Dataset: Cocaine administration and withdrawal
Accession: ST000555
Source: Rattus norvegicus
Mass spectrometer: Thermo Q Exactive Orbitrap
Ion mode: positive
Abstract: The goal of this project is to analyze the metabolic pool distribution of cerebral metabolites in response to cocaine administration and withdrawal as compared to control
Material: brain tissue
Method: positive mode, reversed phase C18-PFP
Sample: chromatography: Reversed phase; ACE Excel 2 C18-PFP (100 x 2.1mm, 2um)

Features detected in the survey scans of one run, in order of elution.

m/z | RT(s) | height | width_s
154.8 | 31 | 7.8e4 | 5
129.2 | 32 | 5.1e4 | 5
308.2 | 33 | 6.5e4 | 3
586.8 | 33 | 4.7e4 | 4
543.3 | 33 | 3.9e4 | 3
320.5 | 33 | 3.3e4 | 3
400.5 | 33 | 8.9e4 | 3
134.1 | 33 | 8.0e4 | 4
248.9 | 33 | 8.0e4 | 4
305.7 | 33 | 6.7e4 | 4
332.5 | 33 | 5.2e4 | 2
160.0 | 33 | 3.9e4 | 4
430.0 | 33 | 3.6e4 | 2
423.6 | 33 | 3.5e4 | 3
149.0 | 33 | 1.5e5 | 4
304.5 | 33 | 1.2e5 | 4
402.6 | 33 | 7.6e4 | 4
414.7 | 33 | 7.5e4 | 4
416.6 | 33 | 6.6e4 | 2
128.1 | 33 | 6.0e4 | 4
614.7 | 33 | 5.4e4 | 2
303.7 | 33 | 5.4e4 | 2
432.1 | 33 | 5.3e4 | 2
516.0 | 33 | 5.0e4 | 3
473.5 | 33 | 4.8e4 | 3
305.6 | 33 | 4.7e4 | 3
403.5 | 33 | 4.3e4 | 2
623.5 | 33 | 4.2e4 | 2
427.9 | 33 | 3.5e4 | 2
246.9 | 34 | 1.4e5 | 3
135.1 | 34 | 1.0e5 | 4
194.8 | 34 | 7.9e4 | 4
251.1 | 34 | 7.8e4 | 3
514.8 | 34 | 4.4e4 | 5
474.4 | 34 | 4.3e4 | 2
417.7 | 34 | 4.3e4 | 2
438.9 | 34 | 4.0e4 | 2
486.2 | 34 | 3.8e4 | 4
656.5 | 34 | 3.8e4 | 3
446.0 | 34 | 3.5e4 | 4
